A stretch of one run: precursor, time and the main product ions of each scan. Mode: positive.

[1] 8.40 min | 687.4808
1) 184.0750 16
2) 317.2132 4
3) 335.2186 6
4) 373.2395 4
5) 391.2506 4
6) 685.4650 100
7) 685.9640 26
8) 687.4810 82

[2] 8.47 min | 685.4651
1) 184.0746 9
2) 317.2100 5
3) 318.2038 1
4) 333.2026 3
5) 335.2214 3
6) 336.2274 1
7) 353.2285 4
8) 373.2347 2
9) 389.2335 2
10) 391.2441 3
11) 409.2607 1
12) 682.4365 2
13) 683.4391 4
14) 685.4656 100

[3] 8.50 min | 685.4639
1) 184.0759 8
2) 317.2130 3
3) 319.2224 2
4) 327.2257 1
5) 333.2057 3
6) 335.2212 3
7) 353.2305 3
8) 391.2522 2
9) 392.2540 2
10) 409.2566 2
11) 682.4351 2
12) 683.3620 2
13) 683.4454 4
14) 685.4636 100

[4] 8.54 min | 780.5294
1) 86.0965 3
2) 146.9831 10
3) 184.0742 100
4) 185.0771 5
5) 575.5090 2
6) 597.4492 12
7) 598.4500 4
8) 599.4589 3
9) 719.4575 2
10) 721.4437 11
11) 722.4462 5
12) 723.4512 4
13) 778.5239 3
14) 780.5284 17

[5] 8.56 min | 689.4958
1) 184.0746 21
2) 185.0776 2
3) 333.2009 1
4) 353.2315 4
5) 354.2318 1
6) 409.2564 2
7) 410.2515 1
8) 685.4646 2
9) 686.4689 41
10) 687.3831 1
11) 687.4792 23
12) 689.4966 100

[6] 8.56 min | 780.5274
1) 86.0967 3
2) 146.9820 10
3) 184.0741 100
4) 185.0767 4
5) 575.5090 2
6) 597.4475 12
7) 598.4569 6
8) 721.4407 11
9) 722.4485 6
10) 723.4561 3
11) 778.5267 3
12) 780.5240 14

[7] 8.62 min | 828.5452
1) 86.0978 5
2) 146.9830 10
3) 184.0739 100
4) 185.0764 7
5) 623.5000 3
6) 645.4871 12
7) 646.4889 7
8) 649.5182 3
9) 769.4797 9
10) 770.4838 5
11) 773.5037 3
12) 826.5231 3
13) 828.5455 23

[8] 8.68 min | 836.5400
1) 86.0970 3
2) 146.9816 3
3) 184.0741 100
4) 185.0772 6
5) 651.5284 3
6) 653.4747 25
7) 654.4796 9
8) 655.4880 7
9) 777.4679 21
10) 778.4725 9
11) 779.4813 6
12) 834.5255 3
13) 834.5960 5
14) 836.5404 15

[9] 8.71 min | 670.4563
1) 117.0882 2
2) 175.1309 1
3) 184.0742 6
4) 311.2593 2
5) 389.2542 2
6) 447.2898 2
7) 505.3325 1
8) 667.3893 1
9) 667.4457 5
10) 668.4479 4
11) 670.4566 100

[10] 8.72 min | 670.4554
1) 117.0915 1
2) 175.1338 1
3) 184.0742 3
4) 311.2602 1
5) 375.2512 1
6) 389.2554 2
7) 447.2908 2
8) 667.4371 2
9) 668.4453 2
10) 670.4564 100

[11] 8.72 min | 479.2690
1) 478.3103 3
2) 479.1620 3
3) 479.2676 100

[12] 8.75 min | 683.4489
1) 157.0997 3
2) 184.0758 9
3) 279.2699 3
4) 317.2065 3
5) 319.2234 5
6) 333.2003 5
7) 364.2663 4
8) 373.2362 3
9) 680.4742 3
10) 681.4417 3
11) 683.4495 100

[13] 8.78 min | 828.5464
1) 86.0972 4
2) 146.9821 9
3) 184.0735 100
4) 185.0767 5
5) 623.5031 4
6) 645.4856 18
7) 646.4879 8
8) 649.5161 4
9) 769.4757 11
10) 770.4778 7
11) 771.4805 4
12) 826.5009 3
13) 826.5387 3
14) 828.5455 20

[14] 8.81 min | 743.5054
1) 146.9809 4
2) 184.0734 100
3) 185.0774 4
4) 535.5100 3
5) 601.5182 18
6) 602.5262 5
7) 603.5305 6
8) 604.5408 3
9) 681.4841 10
10) 682.4888 4
11) 703.4669 3
12) 740.5520 6
13) 741.5542 3
14) 743.4999 25

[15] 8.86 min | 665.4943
1) 149.1340 1
2) 184.0700 2
3) 313.2772 1
4) 317.2120 1
5) 353.2267 4
6) 373.2340 1
7) 409.2557 5
8) 410.2602 1
9) 662.3749 1
10) 662.4610 2
11) 663.3773 1
12) 663.4745 5
13) 665.4944 100

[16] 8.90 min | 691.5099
1) 184.0734 20
2) 339.2917 2
3) 353.2288 8
4) 354.2372 1
5) 389.2435 2
6) 409.2553 6
7) 410.2645 2
8) 447.2866 1
9) 688.4787 9
10) 688.7811 4
11) 689.1118 6
12) 689.4955 15
13) 689.7859 2
14) 691.5101 100

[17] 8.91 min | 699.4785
1) 175.1311 1
2) 184.0746 13
3) 311.2965 4
4) 337.2630 2
5) 339.2811 2
6) 340.2949 1
7) 389.2459 2
8) 447.2973 2
9) 679.4684 2
10) 696.4305 1
11) 697.4661 2
12) 699.4766 100

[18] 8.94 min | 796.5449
1) 146.9821 7
2) 184.0736 100
3) 185.0771 5
4) 611.4635 8
5) 612.4670 3
6) 613.4788 21
7) 614.4818 8
8) 735.4592 4
9) 737.4711 14
10) 738.4729 7
11) 780.5536 6
12) 794.5384 10
13) 795.0380 6
14) 796.5444 17

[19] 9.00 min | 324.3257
1) 72.0450 5
2) 88.0774 4
3) 306.3148 13
4) 324.3255 100

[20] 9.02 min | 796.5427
1) 146.9818 6
2) 184.0732 100
3) 185.0756 5
4) 611.4608 3
5) 613.4785 14
6) 614.4821 7
7) 652.5369 3
8) 737.4712 14
9) 738.4744 6
10) 780.5511 8
11) 781.5547 3
12) 794.5366 5
13) 795.0381 3
14) 796.5442 14

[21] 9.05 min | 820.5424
1) 86.0967 4
2) 146.9810 7
3) 184.0733 100
4) 185.0767 6
5) 637.4774 22
6) 638.4813 9
7) 639.4924 11
8) 640.4978 5
9) 761.4689 18
10) 762.4707 10
11) 763.4841 11
12) 764.4894 4
13) 818.5887 5
14) 820.5419 18

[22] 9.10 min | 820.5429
1) 184.0731 100
2) 635.4614 22
3) 636.4662 8
4) 637.4768 27
5) 638.4816 12
6) 639.4908 10
7) 759.4534 16
8) 760.4584 8
9) 761.4677 25
10) 762.4724 11
11) 763.4820 8
12) 818.5290 11
13) 818.5825 8
14) 820.5427 17

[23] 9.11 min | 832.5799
1) 86.0972 9
2) 146.9817 45
3) 184.0731 100
4) 341.3055 7
5) 627.5324 10
6) 649.5131 49
7) 650.5159 26
8) 651.5206 8
9) 773.5052 34
10) 774.5078 19
11) 777.4679 9
12) 829.5495 8
13) 830.5553 12
14) 832.5801 74

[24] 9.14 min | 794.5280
1) 146.9812 6
2) 184.0730 100
3) 185.0758 4
4) 611.4613 18
5) 612.4656 7
6) 613.4753 5
7) 651.5322 10
8) 652.5357 5
9) 733.5093 4
10) 735.4532 12
11) 736.4559 6
12) 737.4681 5
13) 792.5828 5
14) 794.5259 8

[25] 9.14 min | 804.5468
1) 86.0963 3
2) 146.9818 16
3) 184.0733 100
4) 185.0761 7
5) 599.5024 5
6) 621.4820 23
7) 622.4843 10
8) 623.4880 4
9) 745.4744 16
10) 746.4781 9
11) 747.4857 3
12) 801.5510 3
13) 802.5570 3
14) 804.5472 24

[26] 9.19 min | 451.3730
1) 451.3715 100

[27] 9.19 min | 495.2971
1) 226.9514 1
2) 495.2980 100

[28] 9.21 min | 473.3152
1) 249.0681 16
2) 305.1295 57
3) 306.1324 12
4) 361.1917 100
5) 362.1557 3
6) 362.1967 25
7) 363.2025 3
8) 417.2542 19
9) 418.2565 7

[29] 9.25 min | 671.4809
1) 184.0728 25
2) 283.2665 1
3) 319.2277 2
4) 333.2025 3
5) 335.2161 6
6) 336.2227 2
7) 389.2288 1
8) 391.2481 4
9) 668.4560 1
10) 668.7591 1
11) 669.3624 1
12) 669.4665 37
13) 671.4830 100

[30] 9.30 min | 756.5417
1) 86.0966 2
2) 146.9810 14
3) 184.0728 100
4) 185.0779 3
5) 551.4998 4
6) 571.4653 3
7) 573.4816 5
8) 574.4878 2
9) 695.4557 3
10) 697.4720 5
11) 698.4772 3
12) 754.5309 4
13) 756.5427 10

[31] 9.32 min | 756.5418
1) 146.9815 13
2) 184.0731 100
3) 185.0754 4
4) 551.4988 4
5) 571.4653 3
6) 573.4803 4
7) 574.4863 2
8) 695.4615 3
9) 697.4724 6
10) 698.4778 3
11) 754.5332 4
12) 756.5464 9

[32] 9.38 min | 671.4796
1) 184.0728 10
2) 227.1272 1
3) 319.2239 1
4) 335.2169 7
5) 337.2704 1
6) 391.2432 4
7) 507.4026 1
8) 668.4468 4
9) 668.7756 11
10) 669.1055 24
11) 669.2298 1
12) 669.4571 26
13) 669.7737 5
14) 671.4810 100

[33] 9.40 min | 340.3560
1) 88.0757 11
2) 89.0765 1
3) 338.2776 1
4) 338.3406 6
5) 340.3562 100

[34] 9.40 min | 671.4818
1) 184.0731 6
2) 333.2046 2
3) 335.2172 6
4) 337.2758 1
5) 389.2294 1
6) 391.2425 4
7) 507.4016 2
8) 668.4550 6
9) 668.7001 2
10) 668.7724 18
11) 669.1066 29
12) 669.4558 25
13) 669.7734 6
14) 671.4817 100

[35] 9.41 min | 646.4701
1) 311.2540 3
2) 335.2168 14
3) 336.2243 4
4) 391.2434 8
5) 392.2453 2
6) 505.3499 3
7) 531.3623 4
8) 624.7481 3
9) 643.4496 5
10) 644.0825 4
11) 644.4147 11
12) 644.4753 3
13) 644.7510 4
14) 646.4692 100

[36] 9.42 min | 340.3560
1) 88.0754 16
2) 89.0806 1
3) 184.0737 1
4) 296.1493 1
5) 338.3411 5
6) 340.3557 100

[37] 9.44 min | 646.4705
1) 264.2661 4
2) 311.2611 5
3) 333.2012 5
4) 335.2192 19
5) 391.2446 6
6) 392.2485 5
7) 505.3387 3
8) 643.4498 18
9) 644.0791 10
10) 644.4144 8
11) 644.7489 7
12) 646.4683 100

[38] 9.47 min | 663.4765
1) 252.8788 6
2) 313.2703 6
3) 337.2665 7
4) 351.2109 7
5) 359.1130 6
6) 491.3726 5
7) 527.2968 33
8) 528.3037 9
9) 531.4031 12
10) 639.4229 7
11) 639.7542 9
12) 640.0831 7
13) 661.4548 22
14) 663.4743 100

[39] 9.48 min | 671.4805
1) 184.0719 2
2) 335.2168 9
3) 336.2215 2
4) 337.2664 1
5) 391.2419 4
6) 531.3568 1
7) 557.3764 1
8) 571.3959 1
9) 668.4567 1
10) 668.7704 2
11) 669.1033 3
12) 669.4550 3
13) 669.7782 1
14) 671.4808 100

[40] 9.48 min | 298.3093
1) 184.8870 16
2) 298.3083 100

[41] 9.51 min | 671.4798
1) 184.0714 1
2) 335.2180 8
3) 336.2202 1
4) 337.2699 1
5) 391.2411 3
6) 531.3625 1
7) 557.3799 1
8) 571.3924 1
9) 668.4511 1
10) 668.7700 1
11) 669.1017 1
12) 669.4581 3
13) 669.7745 1
14) 671.4800 100

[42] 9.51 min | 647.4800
1) 313.2732 1
2) 333.2014 2
3) 334.2021 1
4) 335.2166 10
5) 336.2181 2
6) 389.2242 1
7) 391.2449 4
8) 624.7405 1
9) 625.0819 2
10) 625.4130 1
11) 644.3748 1
12) 644.4510 12
13) 645.4641 24
14) 647.4810 100

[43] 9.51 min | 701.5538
1) 124.9988 3
2) 184.0723 100
3) 185.0748 6
4) 223.0613 2
5) 226.9502 3
6) 339.2892 3
7) 355.0694 3
8) 701.5463 2

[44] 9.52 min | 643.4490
1) 227.1266 18
2) 313.2765 6
3) 333.2000 11
4) 335.2209 14
5) 351.2497 7
6) 389.2255 7
7) 391.2415 6
8) 483.3664 5
9) 639.7603 7
10) 640.0879 14
11) 640.4205 11
12) 640.7559 5
13) 641.4209 5
14) 643.4495 100

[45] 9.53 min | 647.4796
1) 313.2695 1
2) 333.2033 1
3) 335.2162 9
4) 336.2201 1
5) 389.2335 1
6) 391.2447 4
7) 392.2473 1
8) 624.7488 1
9) 625.0805 2
10) 625.4119 1
11) 643.4449 1
12) 644.4532 13
13) 645.4639 17
14) 647.4802 100

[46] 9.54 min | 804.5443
1) 86.0959 7
2) 146.9809 25
3) 184.0727 100
4) 185.0767 6
5) 599.4971 6
6) 621.4792 27
7) 622.4848 11
8) 623.4852 6
9) 745.4711 25
10) 746.4749 13
11) 747.4842 10
12) 749.4675 5
13) 788.5172 5
14) 804.5462 32

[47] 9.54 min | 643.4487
1) 227.1261 15
2) 228.1338 2
3) 265.1026 6
4) 313.2776 2
5) 333.1985 10
6) 334.2012 3
7) 335.2165 9
8) 389.2245 5
9) 391.2434 3
10) 624.7489 3
11) 640.0869 8
12) 640.4260 5
13) 641.4713 2
14) 643.4498 100

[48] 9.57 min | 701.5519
1) 184.0725 100
2) 185.0757 7
3) 226.9487 4
4) 337.2732 3
5) 339.2852 3
6) 355.0681 4
7) 698.1230 4

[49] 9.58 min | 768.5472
1) 146.9812 15
2) 184.0719 100
3) 341.3032 31
4) 361.2713 14
5) 625.5135 9
6) 627.5295 64
7) 628.5316 30
8) 629.5342 9
9) 707.4918 27
10) 708.4953 13
11) 766.1650 17
12) 766.5021 26
13) 766.5656 23
14) 766.8354 19

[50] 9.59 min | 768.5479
1) 146.9807 14
2) 184.0728 100
3) 341.3027 36
4) 361.2705 22
5) 561.5196 8
6) 625.5127 12
7) 627.5279 79
8) 628.5320 33
9) 707.4929 27
10) 708.4936 13
11) 766.1629 16
12) 766.5023 23
13) 766.5631 24
14) 766.8344 13

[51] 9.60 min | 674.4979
1) 184.0725 13
2) 333.2127 2
3) 335.2162 19
4) 336.2184 6
5) 339.2866 3
6) 365.2306 2
7) 391.2446 9
8) 392.2475 4
9) 670.4667 3
10) 671.3508 3
11) 671.4772 100
12) 672.4815 48
13) 674.4988 96

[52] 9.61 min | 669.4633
1) 158.9633 1
2) 226.9490 1
3) 227.1273 4
4) 277.2127 1
5) 333.2005 11
6) 334.2053 3
7) 335.2154 4
8) 337.2706 2
9) 339.2871 2
10) 389.2251 7
11) 391.2493 2
12) 629.3740 3
13) 667.4531 2
14) 669.4636 100

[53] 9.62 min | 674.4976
1) 184.0719 9
2) 333.2037 5
3) 335.2166 10
4) 336.2216 2
5) 389.2297 2
6) 391.2422 5
7) 671.4781 100
8) 672.4802 46
9) 674.4972 44

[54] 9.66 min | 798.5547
1) 86.0963 3
2) 146.9821 8
3) 184.0725 100
4) 185.0755 5
5) 361.2704 4
6) 385.2680 4
7) 613.4752 18
8) 614.4795 10
9) 615.4910 7
10) 737.4654 17
11) 738.4697 7
12) 739.4752 8
13) 796.5363 14
14) 798.5537 10

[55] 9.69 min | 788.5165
1) 146.9808 7
2) 164.0069 8
3) 184.0722 100
4) 185.0751 6
5) 603.5330 11
6) 605.5410 5
7) 647.4949 22
8) 648.5007 10
9) 649.5076 10
10) 733.5092 4
11) 747.4941 4
12) 785.5061 4
13) 785.5662 4
14) 786.5321 27

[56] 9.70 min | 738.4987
1) 184.0722 80
2) 185.0749 12
3) 203.1789 7
4) 237.2198 6
5) 311.2552 46
6) 312.2570 7
7) 330.2762 8
8) 361.2703 6
9) 597.4796 100
10) 598.4822 46
11) 599.4908 14
12) 735.5296 55
13) 736.5336 33
14) 736.8104 22

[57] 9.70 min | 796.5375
1) 146.9804 10
2) 184.0717 100
3) 185.0758 5
4) 361.2713 5
5) 385.2711 9
6) 613.4735 18
7) 614.4767 9
8) 615.4850 6
9) 653.5434 5
10) 737.4646 17
11) 738.4712 8
12) 739.4709 5
13) 793.5789 4
14) 796.5364 16

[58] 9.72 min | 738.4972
1) 119.0845 6
2) 184.0709 100
3) 185.0750 16
4) 203.1764 6
5) 237.2197 13
6) 311.2560 32
7) 312.2599 12
8) 330.2824 9
9) 597.4809 94
10) 598.4834 39
11) 599.4891 15
12) 735.5306 51
13) 736.5324 28
14) 736.8165 34

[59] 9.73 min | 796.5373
1) 146.9810 8
2) 184.0718 100
3) 185.0758 6
4) 361.2693 7
5) 385.2722 4
6) 613.4719 14
7) 614.4772 4
8) 615.4888 5
9) 653.5415 6
10) 734.5094 3
11) 737.4606 19
12) 738.4672 8
13) 739.4721 5
14) 796.5371 16

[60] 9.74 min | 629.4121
1) 226.9546 5
2) 264.2637 4
3) 571.3679 12
4) 626.4379 8
5) 627.4471 14
6) 629.4125 100

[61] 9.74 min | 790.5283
1) 146.9808 10
2) 164.0071 11
3) 184.0715 100
4) 185.0753 10
5) 603.5270 14
6) 604.5257 8
7) 605.5441 10
8) 647.4971 18
9) 648.4991 10
10) 649.5076 16
11) 733.5052 11
12) 787.0342 12
13) 787.5340 14
14) 790.5267 11

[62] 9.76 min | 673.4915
1) 184.0723 1
2) 226.9510 1
3) 333.1991 3
4) 334.2037 2
5) 335.2160 8
6) 336.2189 2
7) 339.2900 2
8) 389.2243 2
9) 390.2255 2
10) 391.2388 4
11) 669.4621 1
12) 670.4642 24
13) 671.4744 21
14) 673.4924 100

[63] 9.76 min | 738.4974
1) 184.0707 100
2) 185.0737 20
3) 203.1770 6
4) 226.9476 7
5) 237.2191 7
6) 311.2559 20
7) 577.5124 6
8) 597.4790 62
9) 598.4825 29
10) 599.4896 10
11) 673.4977 6
12) 735.5286 40
13) 736.5292 15
14) 736.8106 28

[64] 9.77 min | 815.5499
1) 146.9808 3
2) 164.0065 3
3) 184.0719 47
4) 185.0759 5
5) 207.9962 5
6) 635.4517 4
7) 637.4724 6
8) 759.4425 7
9) 760.4560 3
10) 761.4601 5
11) 812.5065 7
12) 812.5815 3
13) 813.5049 6
14) 815.5527 100

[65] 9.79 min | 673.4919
1) 184.0708 2
2) 333.2020 1
3) 335.2134 10
4) 336.2196 2
5) 339.2846 2
6) 340.2918 1
7) 391.2404 4
8) 392.2445 1
9) 669.4572 1
10) 670.4619 10
11) 671.4725 10
12) 673.4928 100

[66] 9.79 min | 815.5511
1) 146.9807 4
2) 164.0067 4
3) 184.0722 46
4) 185.0735 7
5) 207.9966 3
6) 627.5263 3
7) 637.4711 6
8) 647.4795 3
9) 673.5043 3
10) 759.4429 4
11) 761.4648 5
12) 812.5042 6
13) 813.5145 5
14) 815.5516 100

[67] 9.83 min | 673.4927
1) 335.2158 9
2) 336.2185 2
3) 339.2871 1
4) 391.2408 4
5) 392.2463 1
6) 533.3730 1
7) 559.3880 1
8) 670.4595 1
9) 671.4758 3
10) 673.4924 100

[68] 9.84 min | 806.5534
1) 86.0967 5
2) 146.9805 27
3) 184.0715 100
4) 185.0736 4
5) 603.5277 3
6) 621.4762 5
7) 623.4951 8
8) 625.5092 7
9) 745.4723 5
10) 747.4847 9
11) 748.4863 3
12) 749.4971 9
13) 804.5397 9
14) 806.5563 13

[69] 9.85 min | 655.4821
1) 145.0979 4
2) 226.9498 4
3) 319.2212 5
4) 375.2455 4
5) 652.4584 11
6) 653.4183 21
7) 653.4636 18
8) 653.6707 10
9) 653.7473 4
10) 653.9164 6
11) 655.4814 100

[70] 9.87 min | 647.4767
1) 313.2734 3
2) 333.1999 7
3) 335.2168 6
4) 389.2245 3
5) 391.2429 4
6) 645.4617 100
7) 647.4771 84

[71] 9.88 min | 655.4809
1) 97.1013 1
2) 158.9633 1
3) 301.2063 1
4) 319.2214 6
5) 320.2247 1
6) 337.2672 2
7) 375.2504 2
8) 637.4675 1
9) 653.4319 3
10) 653.4567 4
11) 653.6623 1
12) 653.7589 1
13) 653.9207 1
14) 655.4824 100

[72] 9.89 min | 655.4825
1) 119.0855 1
2) 226.9489 1
3) 301.2087 1
4) 319.2174 4
5) 320.2231 1
6) 335.2547 1
7) 337.2693 2
8) 375.2458 4
9) 376.2476 1
10) 653.4354 3
11) 653.4633 4
12) 653.6590 2
13) 653.7646 1
14) 655.4821 100

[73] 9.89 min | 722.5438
1) 146.9809 1
2) 184.0712 7
3) 540.4689 1
4) 541.4783 1
5) 542.4949 1
6) 577.5149 2
7) 578.5156 4
8) 579.5205 1
9) 655.4790 3
10) 656.4835 2
11) 664.4609 1
12) 719.4591 1
13) 720.5005 1
14) 722.5449 100

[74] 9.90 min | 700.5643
1) 184.0719 9
2) 252.2659 12
3) 264.2656 100
4) 265.2688 21
5) 282.2753 15
6) 283.2787 4
7) 490.4929 4
8) 502.4922 6
9) 520.5024 17
10) 521.5061 6
11) 682.5502 9
12) 683.5562 4
13) 697.4869 6
14) 700.5718 4

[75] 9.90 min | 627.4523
1) 226.9480 1
2) 293.2040 2
3) 311.2531 2
4) 317.2062 9
5) 318.2100 2
6) 373.2272 3
7) 624.0254 11
8) 624.4034 4
9) 624.7375 2
10) 625.0263 3
11) 625.0706 2
12) 625.3008 1
13) 625.4019 3
14) 627.4503 100

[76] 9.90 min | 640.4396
1) 145.0991 7
2) 283.2495 2
3) 293.2119 11
4) 311.2919 5
5) 313.2681 7
6) 333.1991 7
7) 389.2243 3
8) 615.0710 3
9) 636.4713 3
10) 637.4186 2
11) 637.4915 2
12) 638.4037 3
13) 638.7480 3
14) 640.4378 100

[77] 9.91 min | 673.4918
1) 333.1998 6
2) 335.2158 9
3) 336.2188 2
4) 339.2883 3
5) 389.2243 3
6) 391.2404 6
7) 671.4775 84
8) 673.4916 100

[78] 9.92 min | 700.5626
1) 184.0708 9
2) 252.2673 11
3) 264.2658 100
4) 265.2694 22
5) 266.2742 3
6) 282.2757 13
7) 283.2791 3
8) 502.4908 6
9) 520.5023 17
10) 521.5048 7
11) 682.5532 8
12) 683.5576 3
13) 697.4912 10
14) 698.4913 4

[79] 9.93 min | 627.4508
1) 216.9216 2
2) 226.9506 4
3) 291.1737 2
4) 311.2529 2
5) 317.2047 15
6) 337.2718 2
7) 373.2297 6
8) 374.2321 2
9) 542.0014 2
10) 624.0253 12
11) 624.4050 4
12) 625.0298 3
13) 625.4105 3
14) 627.4501 100

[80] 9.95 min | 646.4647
1) 293.2083 4
2) 313.2700 10
3) 333.2001 39
4) 334.2037 7
5) 335.2103 5
6) 389.2228 26
7) 390.2238 7
8) 631.4131 4
9) 643.4194 12
10) 643.4758 3
11) 643.7458 4
12) 644.0948 4
13) 644.4113 4
14) 646.4658 100

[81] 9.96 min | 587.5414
1) 216.9267 2
2) 226.9477 2
3) 558.0161 2
4) 585.3846 23
5) 585.4876 3
6) 585.6570 2
7) 585.7213 18
8) 587.5408 100

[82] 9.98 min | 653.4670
1) 226.9479 1
2) 317.2042 8
3) 318.2080 2
4) 337.2697 1
5) 373.2313 3
6) 374.2377 1
7) 634.4185 1
8) 635.0935 1
9) 650.1129 1
10) 650.4192 1
11) 650.7396 1
12) 651.4277 1
13) 651.4943 1
14) 653.4669 100

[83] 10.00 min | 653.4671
1) 317.2051 18
2) 318.2102 3
3) 319.2148 1
4) 337.2698 3
5) 338.2724 1
6) 373.2292 5
7) 374.2353 1
8) 634.0829 1
9) 634.4158 1
10) 650.0985 1
11) 650.4131 1
12) 650.4927 1
13) 651.4342 2
14) 653.4669 100

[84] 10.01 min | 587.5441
1) 216.9241 3
2) 226.9502 3
3) 311.2943 3
4) 585.3848 15
5) 585.4517 3
6) 585.7214 13
7) 587.5421 100

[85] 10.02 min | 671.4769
1) 227.1281 3
2) 333.2005 20
3) 334.2003 2
4) 335.2159 2
5) 339.2897 3
6) 389.2247 4
7) 649.1004 2
8) 668.1140 4
9) 668.1876 3
10) 668.3926 2
11) 668.4475 2
12) 669.4625 25
13) 669.9605 16
14) 671.4768 100

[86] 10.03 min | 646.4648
1) 313.2660 4
2) 333.2010 31
3) 334.2017 5
4) 335.2085 3
5) 389.2256 18
6) 390.2313 3
7) 507.3641 5
8) 535.2923 3
9) 643.4219 7
10) 643.4709 5
11) 643.7548 9
12) 644.0851 6
13) 644.4122 3
14) 646.4653 100

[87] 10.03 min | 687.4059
1) 145.0982 3
2) 184.0716 42
3) 185.0757 3
4) 226.9509 3
5) 668.1696 3
6) 668.4495 3
7) 683.7889 5
8) 684.1243 2
9) 685.4263 28
10) 687.4068 100

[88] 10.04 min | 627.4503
1) 158.9608 5
2) 218.9218 6
3) 226.9480 8
4) 311.2566 5
5) 317.2027 15
6) 373.2289 6
7) 541.9977 4
8) 624.0242 32
9) 625.4092 5
10) 627.4525 100

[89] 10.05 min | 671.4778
1) 158.9659 2
2) 265.9648 1
3) 333.1980 8
4) 334.2009 2
5) 339.2854 3
6) 389.2263 5
7) 668.1126 4
8) 668.1650 1
9) 668.3726 1
10) 668.4333 6
11) 668.7803 2
12) 669.4621 30
13) 669.9630 20
14) 671.4777 100

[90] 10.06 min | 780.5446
1) 86.0956 13
2) 146.9812 83
3) 184.0721 100
4) 575.5003 18
5) 577.5081 17
6) 597.4795 22
7) 599.4915 26
8) 600.4929 10
9) 721.4657 25
10) 722.4736 16
11) 723.4833 27
12) 724.4842 9
13) 777.5189 9
14) 780.5421 39

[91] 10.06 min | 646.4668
1) 277.2158 8
2) 313.2729 8
3) 333.1999 40
4) 334.1998 6
5) 337.2654 6
6) 389.2244 26
7) 390.2295 6
8) 613.4698 5
9) 643.4273 13
10) 643.7507 18
11) 644.0852 7
12) 644.4170 5
13) 644.4901 6
14) 646.4647 100

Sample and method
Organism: Mus musculus
Acquired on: impact
Study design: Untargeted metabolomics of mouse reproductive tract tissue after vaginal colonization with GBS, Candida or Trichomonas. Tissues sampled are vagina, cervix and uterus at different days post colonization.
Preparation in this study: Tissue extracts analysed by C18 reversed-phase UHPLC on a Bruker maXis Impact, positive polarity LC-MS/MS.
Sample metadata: treatment: Trichomonas colonization; method: C18 RP-UHPLC positive maXis Impact; material: uterus
MassIVE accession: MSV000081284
